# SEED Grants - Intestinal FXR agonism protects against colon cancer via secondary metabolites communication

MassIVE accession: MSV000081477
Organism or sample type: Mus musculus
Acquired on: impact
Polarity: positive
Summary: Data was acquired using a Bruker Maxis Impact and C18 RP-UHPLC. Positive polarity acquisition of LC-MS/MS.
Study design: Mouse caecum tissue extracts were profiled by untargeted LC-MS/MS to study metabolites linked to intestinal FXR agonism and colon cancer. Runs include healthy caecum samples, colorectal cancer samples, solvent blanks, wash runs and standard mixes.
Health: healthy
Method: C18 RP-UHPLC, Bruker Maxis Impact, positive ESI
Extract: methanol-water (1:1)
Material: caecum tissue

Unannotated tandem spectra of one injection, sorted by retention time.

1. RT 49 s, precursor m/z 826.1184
BEGIN PEAKS
146.0589  2,
188.0704  32,
189.0737  3,
205.0970  10,
540.0065  2,
622.0286  100,
623.0306  13,
624.0345  2
END PEAKS

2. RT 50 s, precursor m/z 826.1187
BEGIN PEAKS
146.0605  2,
188.0697  32,
189.0739  3,
205.0970  8,
206.1003  1,
540.0067  1,
622.0282  100,
623.0299  14,
624.0361  3
END PEAKS

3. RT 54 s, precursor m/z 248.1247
BEGIN PEAKS
84.0813  12,
96.0710  6,
109.0695  10,
114.0458  10,
114.9493  7,
115.0534  100,
116.0564  10,
130.0662  6,
132.0433  7,
133.0796  6,
143.0485  26,
144.0493  7,
145.0523  16,
146.0568  18,
152.0736  6,
154.0180  6,
158.0590  9,
158.0984  7,
166.0545  6,
170.0738  8,
172.0719  6,
185.1055  6,
187.0923  8,
189.0986  16,
201.1044  8,
202.0733  58,
203.0804  15,
214.0704  29,
215.0805  73,
216.0791  23,
217.0963  49,
218.0995  12,
227.0323  7,
230.1039  78,
230.1434  6,
231.1063  28
END PEAKS

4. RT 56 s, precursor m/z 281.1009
BEGIN PEAKS
47.0639  5,
91.0570  6,
98.0579  6,
112.0418  6,
117.0741  5,
119.0384  10,
120.0399  5,
120.0821  18,
121.0327  7,
122.0192  5,
131.0508  5,
136.0623  100,
136.0923  6,
137.0491  8,
137.0658  18,
147.0939  6,
150.1807  5,
152.0747  5,
154.0685  9,
158.0638  5,
160.0846  5,
162.0420  80,
162.0894  5,
170.0550  6,
177.0794  6,
177.1034  5,
182.0682  6,
182.0943  5,
190.1075  6,
193.1131  6,
200.0709  8,
203.1223  6,
204.1045  6,
213.1153  5,
224.0040  5,
225.1228  7
END PEAKS

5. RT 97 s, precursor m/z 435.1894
BEGIN PEAKS
84.9530  7,
110.0704  8,
113.0270  7,
125.0266  7,
143.0376  18,
159.0937  6,
161.0480  65,
166.0533  7,
171.0302  9,
179.0589  100,
180.0647  13,
182.0411  7,
186.9666  6,
189.0462  9,
197.0692  13,
207.0549  61,
224.0783  7,
225.0653  54,
226.0655  6,
229.1117  36,
235.0502  8,
243.0772  12,
246.0781  7,
247.0873  11,
247.1221  37,
253.0612  8,
269.0439  6,
275.0582  7,
275.1138  20,
281.1124  6,
290.0075  6,
293.1252  84,
294.1264  9,
311.1298  7,
321.1238  16,
339.1320  18
END PEAKS

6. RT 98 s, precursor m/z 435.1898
BEGIN PEAKS
129.1001  7,
141.0186  7,
143.0384  58,
144.0430  7,
157.0749  6,
159.0279  5,
161.0484  43,
171.0340  10,
179.0585  100,
180.0675  6,
181.0601  7,
189.0455  13,
190.0417  7,
197.0669  9,
198.0490  6,
207.0557  63,
217.0476  8,
225.0626  73,
226.0720  8,
229.0383  9,
229.1122  13,
235.0497  15,
243.0816  9,
247.1182  56,
257.1089  7,
275.1140  39,
276.1218  6,
282.0711  6,
293.1284  55,
294.1312  10,
303.1113  10,
304.1320  7,
311.1347  10,
321.1240  19,
339.1280  16,
340.1335  6
END PEAKS

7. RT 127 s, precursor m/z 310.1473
BEGIN PEAKS
83.0070  7,
100.0239  14,
103.0710  6,
104.9995  15,
110.0779  6,
112.1087  9,
116.9680  6,
121.0243  7,
126.0958  7,
129.1066  7,
137.0439  12,
139.0853  7,
146.0261  100,
147.0303  8,
149.0106  7,
158.0879  9,
167.0206  12,
169.0700  6,
171.0172  6,
176.0656  7,
176.1075  12,
178.0657  6,
183.0825  7,
193.1311  7,
197.0890  7,
200.8551  7,
208.1358  7,
226.0902  7,
229.0943  6,
234.1591  6,
244.1066  9,
246.1051  6,
264.1433  10,
265.1496  7,
295.1542  6,
310.1480  97
END PEAKS

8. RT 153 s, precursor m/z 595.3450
BEGIN PEAKS
87.1046  7,
95.0520  8,
130.0840  6,
165.1349  6,
171.9923  6,
180.0645  6,
185.1247  7,
191.0686  7,
197.1355  6,
200.1453  7,
227.0956  6,
258.0758  6,
262.0406  6,
269.1142  6,
272.0900  6,
299.1115  6,
306.1364  8,
309.0646  7,
309.1639  100,
310.1763  13,
316.7069  6,
332.1484  8,
337.0728  6,
349.1548  6,
365.1346  6,
377.1818  6,
383.1521  11,
396.1644  6,
403.1564  6,
408.1829  6,
409.7180  7,
487.4830  8,
493.2076  6,
521.2460  6,
540.2081  8,
551.2878  10
END PEAKS

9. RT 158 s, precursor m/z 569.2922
BEGIN PEAKS
116.0704  13,
130.0898  7,
141.1008  50,
142.1012  8,
156.0746  11,
163.0642  7,
165.0536  7,
169.0978  100,
170.0972  16,
175.0880  13,
182.1032  8,
185.0897  7,
186.1254  12,
187.0685  21,
187.1423  8,
203.1117  8,
213.0933  10,
215.1407  18,
216.1412  8,
240.1693  13,
268.1662  50,
269.1686  11,
281.1445  8,
284.1255  24,
309.1553  8,
316.2480  8,
325.1870  12,
327.1602  15,
345.1579  8,
352.1279  9,
355.1601  32,
383.2258  13,
409.2091  9,
426.2343  10,
454.2246  38,
455.2266  23
END PEAKS

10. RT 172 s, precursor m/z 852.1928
BEGIN PEAKS
132.1022  3,
166.0475  2,
185.1643  3,
213.0878  2,
231.1704  67,
232.1733  10,
233.1769  2,
258.1159  2,
299.1160  2,
326.0518  2,
331.1045  1,
344.0979  1,
386.2021  2,
401.1624  2,
408.0551  1,
416.1309  1,
449.0739  1,
470.1619  1,
522.1637  2,
533.1333  2,
543.2441  1,
574.0723  1,
575.2422  1,
594.2621  2,
621.9426  2,
622.0284  100,
622.1776  1,
623.0369  12,
624.0347  2,
639.6097  1,
674.2599  1,
693.7496  1,
698.1867  2,
745.3666  2,
781.9810  1,
850.2816  2
END PEAKS

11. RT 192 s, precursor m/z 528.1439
BEGIN PEAKS
110.0736  5,
120.0803  4,
130.0825  5,
162.0715  4,
166.0916  5,
169.1328  4,
170.0840  4,
173.1268  7,
189.1267  4,
196.0563  5,
199.1442  4,
202.1051  5,
203.0760  4,
215.1391  4,
224.0875  4,
233.1635  5,
243.1346  4,
253.0882  4,
254.1414  4,
272.1598  6,
310.1139  4,
311.1006  6,
317.1425  4,
348.0862  36,
349.0883  8,
371.1234  13,
374.0620  18,
390.0424  17,
390.1472  5,
391.0414  4,
395.2154  4,
408.0526  31,
458.1901  4,
462.1850  5,
525.2891  100,
526.2895  34
END PEAKS

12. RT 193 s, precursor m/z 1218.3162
BEGIN PEAKS
97.0302  4,
204.0841  4,
315.1212  3,
374.0686  4,
390.0432  53,
391.0487  6,
408.0532  38,
409.0596  7,
410.0588  3,
534.0825  20,
535.0867  7,
536.1025  7,
552.0945  36,
553.0999  15,
570.0982  5,
571.0991  5,
714.1448  100,
715.1469  37,
716.1470  24,
804.9946  3,
840.1728  4,
876.2016  93,
877.2036  29,
878.2119  11,
894.1991  5,
1038.2573  33,
1039.2582  16,
1040.2655  9,
1056.2659  23,
1057.2688  16,
1058.2671  6,
1200.3104  13,
1201.3109  8,
1202.3120  6,
1203.3116  5,
1218.3188  93
END PEAKS

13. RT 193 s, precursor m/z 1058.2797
BEGIN PEAKS
127.0397  2,
145.0521  2,
348.0862  7,
349.0912  1,
374.0681  3,
390.0418  8,
391.0460  2,
392.0528  3,
408.0531  100,
409.0551  21,
410.0534  7,
411.0563  1,
552.0936  26,
553.1005  8,
554.0984  3,
570.1075  4,
571.1050  2,
696.1414  1,
714.1494  19,
715.1517  6,
716.1533  3,
732.1527  2,
734.1714  2,
876.2039  13,
877.2013  8,
878.2131  3,
894.2106  15,
895.2225  7,
896.2241  11,
897.2297  5,
898.2358  1,
1038.2557  5,
1039.2522  3,
1040.2539  1,
1056.2650  38,
1058.2727  34
END PEAKS

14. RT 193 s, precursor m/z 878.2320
BEGIN PEAKS
97.0302  4,
161.1250  3,
169.0986  3,
228.0690  3,
230.0880  4,
274.0924  3,
348.0854  7,
359.1282  3,
374.0735  3,
390.0385  9,
391.0569  3,
392.0727  34,
393.0855  5,
408.0483  4,
417.0565  3,
502.1722  4,
536.1157  61,
537.1265  17,
538.1285  4,
582.1775  4,
583.7346  3,
644.2215  3,
678.1425  4,
698.1708  14,
709.2039  3,
716.1868  79,
717.1840  19,
718.1990  11,
719.2042  4,
752.3043  3,
765.0637  3,
850.9186  3,
860.2275  9,
861.2200  4,
874.3496  4,
878.2330  100
END PEAKS

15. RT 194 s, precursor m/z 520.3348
BEGIN PEAKS
85.0309  3,
97.0246  3,
120.0833  4,
127.0401  4,
129.1016  3,
137.0635  3,
145.0476  8,
159.0901  6,
175.1186  4,
180.0815  4,
183.1106  4,
201.0130  3,
201.1193  3,
205.0505  4,
208.1091  4,
213.1255  4,
224.1458  3,
258.1541  3,
272.1076  3,
321.1427  4,
345.1360  4,
348.0874  78,
349.0886  15,
350.0886  8,
353.1819  3,
356.1038  4,
374.0638  33,
375.0690  12,
377.1646  4,
390.0444  36,
391.0435  20,
392.0504  4,
403.1631  4,
408.0538  100,
409.0545  33,
410.0543  6
END PEAKS

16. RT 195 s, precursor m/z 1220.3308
BEGIN PEAKS
374.0648  5,
390.0420  24,
391.0500  8,
408.0542  61,
409.0623  12,
410.0561  6,
535.0966  3,
552.0961  47,
553.0995  18,
554.0998  7,
570.1072  5,
696.1375  5,
697.1343  4,
714.1478  52,
715.1536  27,
716.1472  6,
732.1694  3,
840.1879  12,
841.1937  8,
842.1783  5,
858.1916  9,
859.1814  3,
876.2018  100,
877.2017  39,
878.2044  15,
879.1938  3,
1038.2559  35,
1039.2561  26,
1040.2529  13,
1041.2499  3,
1056.2556  8,
1057.2834  8,
1058.2776  12,
1059.2914  5,
1218.3258  18,
1220.3307  72
END PEAKS

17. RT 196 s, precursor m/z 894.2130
BEGIN PEAKS
145.0482  1,
348.0870  13,
349.0908  3,
374.0656  4,
375.0694  1,
390.0430  10,
391.0476  2,
408.0536  100,
409.0565  22,
410.0554  6,
552.0948  13,
553.0997  3,
554.1017  2,
570.1086  4,
714.1492  5,
715.1555  1,
732.1597  31,
733.1644  10,
734.1717  9,
735.1736  2,
876.2012  3,
877.2087  1,
894.2106  36
END PEAKS

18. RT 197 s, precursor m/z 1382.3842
BEGIN PEAKS
173.0955  6,
229.1220  6,
268.1170  7,
374.0696  14,
390.0418  19,
391.0431  9,
408.0536  25,
534.0878  13,
535.0837  16,
552.1033  22,
553.1074  9,
714.1486  100,
715.1518  43,
716.1395  11,
732.1613  9,
734.1758  6,
876.1970  34,
877.1991  35,
878.2131  7,
894.2105  25,
895.2288  7,
896.2130  15,
916.2056  7,
918.2080  7,
1005.2568  6,
1038.2574  26,
1039.2671  16,
1040.2805  8,
1101.9548  7,
1200.2949  16,
1201.2966  14,
1218.3152  8,
1219.3279  7,
1240.2810  6,
1380.3651  29,
1382.3933  24
END PEAKS

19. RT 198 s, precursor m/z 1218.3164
BEGIN PEAKS
390.0431  22,
391.0470  4,
392.0436  1,
408.0544  11,
409.0557  2,
534.0841  19,
535.0894  5,
536.0880  2,
552.0956  24,
553.0988  6,
554.0976  2,
570.1004  1,
696.1362  4,
697.1505  1,
714.1480  100,
715.1514  34,
716.1506  10,
717.1522  2,
858.1891  3,
859.1943  1,
876.2014  57,
877.2047  23,
878.2038  8,
879.2056  2,
1038.2535  22,
1039.2559  9,
1040.2596  4,
1056.2749  1,
1200.3063  6,
1201.3120  3,
1202.3185  2,
1218.3159  67
END PEAKS

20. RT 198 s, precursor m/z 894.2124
BEGIN PEAKS
127.0378  1,
348.0848  14,
349.0896  2,
374.0659  6,
390.0442  10,
391.0459  2,
392.0542  1,
408.0533  100,
409.0551  20,
410.0545  7,
552.0935  15,
553.0994  5,
554.0980  1,
570.1074  3,
714.1485  6,
715.1510  1,
732.1581  33,
733.1631  11,
734.1719  10,
735.1736  2,
876.2053  3,
877.2006  1,
894.2104  38
END PEAKS

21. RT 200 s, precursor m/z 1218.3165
BEGIN PEAKS
97.0283  2,
348.0844  1,
390.0427  25,
391.0430  5,
392.0459  2,
408.0526  14,
409.0577  2,
474.0626  2,
534.0854  19,
535.0861  5,
536.0920  2,
552.0958  18,
553.0945  9,
554.0961  2,
696.1378  4,
697.1428  2,
714.1494  100,
714.2642  2,
714.3162  1,
715.1508  39,
716.1489  11,
717.1561  3,
732.1574  2,
858.1982  2,
859.1884  2,
876.2010  52,
877.2073  18,
878.2103  8,
1038.2542  16,
1039.2562  10,
1040.2487  4,
1041.2700  2,
1200.3087  6,
1201.3177  4,
1202.3093  2,
1218.3143  52
END PEAKS

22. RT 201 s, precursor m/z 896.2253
BEGIN PEAKS
145.0495  1,
348.0870  12,
349.0906  4,
374.0657  9,
375.0699  3,
390.0432  20,
391.0452  5,
392.0409  1,
408.0531  100,
409.0553  25,
410.0534  8,
411.0566  1,
552.0953  31,
553.1005  9,
554.0977  3,
570.1053  3,
714.1472  13,
715.1533  4,
716.1493  2,
732.1608  1,
734.1736  22,
735.1766  8,
736.1747  3,
876.2054  4,
877.2119  1,
878.1990  1,
894.2109  19,
896.2269  32
END PEAKS

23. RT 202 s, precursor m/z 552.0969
BEGIN PEAKS
84.0841  9,
110.0675  8,
119.0960  9,
146.0329  8,
170.0861  9,
175.1202  12,
181.0633  8,
201.1223  12,
221.0374  8,
221.1023  9,
237.1271  8,
239.0455  18,
247.0817  8,
250.1141  9,
253.0412  8,
281.1487  8,
302.0688  9,
311.1738  10,
332.1504  10,
336.0675  8,
344.0996  8,
348.0861  21,
349.0945  9,
364.0586  8,
374.0598  29,
375.1450  8,
390.0427  100,
391.0460  26,
392.0377  15,
408.0520  22,
408.1122  8,
410.0529  11,
428.2064  9,
439.1250  9,
461.1962  9,
552.0906  18
END PEAKS

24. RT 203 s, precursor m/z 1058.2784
BEGIN PEAKS
321.1410  1,
348.0869  3,
374.0634  4,
390.0426  52,
391.0464  10,
392.0431  3,
408.0533  16,
409.0551  3,
534.0841  34,
535.0891  12,
536.0839  4,
552.0956  29,
553.0982  10,
554.1014  2,
570.1063  2,
678.1307  2,
696.1417  5,
697.1444  2,
714.1486  100,
715.1517  37,
716.1520  15,
717.1572  3,
840.1796  1,
858.1924  2,
859.2033  1,
876.1985  38,
877.2001  15,
878.1977  6,
879.2186  1,
896.2269  1,
897.2275  1,
1038.2577  2,
1039.2587  1,
1040.2810  1,
1056.2611  24,
1058.2783  51
END PEAKS

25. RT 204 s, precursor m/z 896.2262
BEGIN PEAKS
86.1154  6,
127.0437  8,
178.0570  5,
191.0800  5,
208.0653  8,
228.1263  5,
260.0468  5,
321.1400  8,
348.0880  22,
374.0722  12,
377.1096  5,
384.1962  5,
390.0423  35,
391.0520  13,
408.0524  100,
408.1198  5,
409.0546  35,
430.2350  6,
536.1170  5,
552.0991  27,
553.0956  14,
554.0911  12,
673.2788  7,
714.1512  23,
715.1584  12,
734.1746  29,
735.1770  10,
756.3693  5,
809.2257  7,
817.8076  5,
850.3433  6,
878.2137  5,
891.1268  7,
893.3546  6,
894.2100  22,
896.2198  30
END PEAKS

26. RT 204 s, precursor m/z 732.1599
BEGIN PEAKS
348.0863  42,
349.0877  9,
374.0660  17,
375.0698  4,
390.0424  15,
391.0455  3,
392.0378  1,
408.0530  100,
409.0565  22,
410.0536  7,
552.0969  8,
553.0993  3,
714.1563  2,
732.1574  23
END PEAKS

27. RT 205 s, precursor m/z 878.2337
BEGIN PEAKS
129.1038  9,
136.0764  21,
147.1138  10,
183.0886  7,
260.1935  13,
263.0874  7,
282.1776  8,
358.1570  7,
379.1922  8,
383.1409  7,
390.0507  7,
408.0518  16,
408.0964  7,
503.6036  8,
536.1168  100,
537.1213  19,
538.1165  10,
548.2492  7,
554.1339  8,
665.5956  7,
673.3765  10,
680.1569  10,
698.1703  81,
699.1807  24,
714.1443  9,
728.3478  7,
740.8897  20,
741.3882  22,
741.9216  9,
742.4429  7,
855.2639  7,
860.2185  10,
860.2776  9,
861.2225  7,
874.4312  7,
878.2373  69
END PEAKS

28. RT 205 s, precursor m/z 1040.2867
BEGIN PEAKS
165.0993  7,
187.1186  7,
189.0863  8,
193.0976  8,
213.1190  9,
223.0713  8,
239.1821  7,
241.0896  8,
299.1553  7,
316.1505  8,
390.0437  19,
408.0511  23,
468.0783  7,
536.1167  58,
536.2300  10,
537.1234  34,
539.1429  8,
647.2594  8,
651.2300  9,
653.2750  8,
698.1736  100,
699.1999  24,
714.1488  13,
732.1863  8,
735.1666  9,
746.2081  7,
818.7958  7,
860.2281  39,
861.2366  14,
862.2217  13,
895.2570  7,
913.3361  9,
1022.2811  18,
1023.2665  17,
1032.2540  9,
1040.2805  77
END PEAKS

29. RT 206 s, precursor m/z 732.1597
BEGIN PEAKS
136.0811  1,
298.1362  1,
348.0856  43,
349.0890  9,
374.0648  19,
375.0716  3,
390.0435  17,
391.0429  2,
408.0530  100,
409.0559  25,
410.0496  6,
552.0951  5,
553.1083  2,
714.1556  1,
732.1578  26
END PEAKS

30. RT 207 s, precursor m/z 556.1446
BEGIN PEAKS
175.0742  1,
242.1137  1,
263.1045  1,
328.1704  1,
348.0865  50,
349.0884  8,
350.0912  2,
374.0645  25,
375.0663  6,
383.1696  1,
390.0410  2,
392.0760  100,
392.1465  1,
393.0797  23,
394.0806  3,
408.0604  1,
537.1788  1,
556.1447  49
END PEAKS

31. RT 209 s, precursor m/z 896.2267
BEGIN PEAKS
348.0890  7,
349.0889  2,
374.0625  7,
375.0682  3,
390.0420  70,
391.0469  17,
392.0452  5,
408.0522  29,
409.0565  4,
410.0560  3,
474.0691  1,
534.0833  34,
535.0901  12,
536.0879  3,
537.0870  2,
552.0948  42,
553.0970  14,
554.0947  3,
555.1115  1,
570.1061  6,
571.1061  2,
678.1136  2,
696.1362  4,
697.1456  1,
714.0585  1,
714.1488  100,
714.2726  1,
714.3171  1,
715.1528  41,
716.1555  13,
717.1510  3,
876.2141  2,
877.2003  2,
878.2070  2,
894.2135  13,
896.2242  40
END PEAKS

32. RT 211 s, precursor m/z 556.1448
BEGIN PEAKS
202.0721  1,
220.0804  1,
348.0857  64,
349.0905  12,
350.0966  1,
374.0666  24,
375.0702  8,
376.0700  1,
390.0438  5,
392.0763  100,
393.0787  24,
393.1380  1,
394.0759  2,
408.0547  2,
552.1002  2,
556.1428  37
END PEAKS

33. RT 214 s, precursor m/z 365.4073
BEGIN PEAKS
80.0501  17,
93.0670  17,
98.9768  41,
111.0816  18,
127.0391  17,
134.0901  21,
134.9977  17,
145.0162  20,
158.9967  27,
161.0143  23,
170.9966  27,
177.0122  22,
179.0306  22,
182.0362  31,
182.9981  22,
201.0053  41,
207.0188  17,
219.0192  28,
221.1413  21,
224.1596  18,
250.0814  22,
251.0594  20,
253.1505  17,
257.0608  20,
273.1878  20,
276.0680  21,
279.0499  22,
285.1811  20,
291.1158  18,
320.2296  20,
347.0757  32,
347.1245  19,
347.1820  22,
348.0857  100,
348.1197  17,
349.0926  25
END PEAKS

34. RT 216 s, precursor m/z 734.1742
BEGIN PEAKS
348.0858  11,
349.0879  2,
374.0653  9,
375.0708  2,
390.0424  100,
391.0451  22,
392.0435  7,
408.0533  26,
409.0563  6,
410.0552  2,
474.0631  3,
534.0843  25,
535.0892  7,
536.0827  2,
552.0948  18,
553.0998  6,
554.0964  2,
734.1739  43
END PEAKS

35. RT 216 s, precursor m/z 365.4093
BEGIN PEAKS
94.0424  7,
95.0606  7,
97.0317  9,
98.9793  9,
107.0868  12,
110.0678  10,
112.9959  8,
116.9876  8,
128.9840  22,
131.0013  8,
132.0369  7,
137.0343  7,
137.0607  10,
146.0253  8,
149.0667  9,
150.0261  7,
166.0842  9,
170.0653  7,
178.1232  10,
185.0910  7,
188.0732  13,
189.0067  7,
206.1283  7,
209.1286  10,
224.0960  10,
260.1725  9,
287.0649  9,
290.1788  11,
300.1005  7,
301.1371  11,
302.0821  8,
331.0757  8,
344.0389  11,
348.0839  100,
349.0856  11,
362.1562  7
END PEAKS

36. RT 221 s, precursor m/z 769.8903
BEGIN PEAKS
136.0747  9,
167.1157  4,
185.0915  5,
186.0917  3,
195.1124  5,
199.1087  5,
212.0992  3,
213.1585  3,
217.1187  33,
218.1209  4,
278.1118  6,
296.1568  3,
297.1778  3,
314.1714  100,
315.1765  19,
316.1726  3,
318.1791  3,
344.1597  6,
348.1510  5,
349.1596  5,
362.1732  5,
405.1964  4,
422.2298  4,
431.1909  10,
449.2085  6,
475.2455  4,
476.2590  3,
522.9438  3,
544.2818  6,
562.2894  8,
574.2244  3,
574.3190  4,
643.3455  4,
661.3495  14,
662.3483  4,
760.4160  5
END PEAKS

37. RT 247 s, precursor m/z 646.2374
BEGIN PEAKS
130.0866  3,
167.0748  2,
171.1427  3,
181.0554  2,
183.1117  3,
187.1096  3,
195.1148  3,
271.1117  3,
301.1148  2,
301.1564  3,
312.1626  2,
358.1423  2,
366.2090  2,
367.2074  3,
394.1820  6,
397.0848  3,
408.1965  3,
421.1530  2,
449.1890  5,
450.1702  3,
466.1935  13,
467.2054  100,
468.2079  25,
469.2127  8,
490.2008  7,
491.1948  4,
554.2393  4,
569.2130  11,
570.2219  5,
570.2911  2,
584.2341  7,
585.2407  4,
643.2720  2,
644.3343  3,
644.3986  3,
646.2453  3
END PEAKS

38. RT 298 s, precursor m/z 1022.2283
BEGIN PEAKS
159.1172  4,
161.1344  1,
199.1478  1,
319.2454  2,
337.2536  9,
338.2567  2,
343.2696  1,
355.2624  69,
356.2661  22,
357.2681  3,
373.2731  100,
374.2767  27,
375.2792  4,
391.2831  63,
392.2864  19,
393.2867  2,
817.5828  6,
818.5844  3
END PEAKS

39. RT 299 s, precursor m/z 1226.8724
BEGIN PEAKS
136.0765  2,
146.0787  1,
159.1167  2,
161.1566  1,
168.0680  2,
173.1352  1,
207.1353  1,
213.1614  1,
259.1006  1,
337.2505  10,
338.2566  3,
343.2630  2,
355.2629  65,
356.2639  13,
357.2697  3,
373.2729  100,
374.2772  30,
375.2847  3,
376.2754  1,
391.2837  76,
392.2877  23,
393.2903  5,
394.2881  1,
431.2788  1,
632.4180  2,
800.5872  1,
817.5771  14,
818.5807  7,
819.5966  2,
820.5944  1
END PEAKS

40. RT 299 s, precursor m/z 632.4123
BEGIN PEAKS
105.0714  2,
125.0966  5,
135.1177  3,
145.1007  4,
147.1143  2,
159.1180  3,
161.1297  8,
195.1398  3,
233.1492  2,
235.1687  4,
337.2515  4,
353.2255  6,
355.2616  29,
356.2644  5,
369.2374  3,
373.2725  12,
374.2840  2,
410.2526  4,
411.2115  4,
412.2123  2,
419.2689  4,
429.2294  19,
430.2347  4,
446.2885  2,
446.7832  3,
447.2401  46,
448.2448  11,
449.2581  2,
465.2534  17,
466.2537  3,
483.2614  4,
614.9070  2,
623.4043  3,
623.9070  4,
624.4110  2,
632.4125  100
END PEAKS
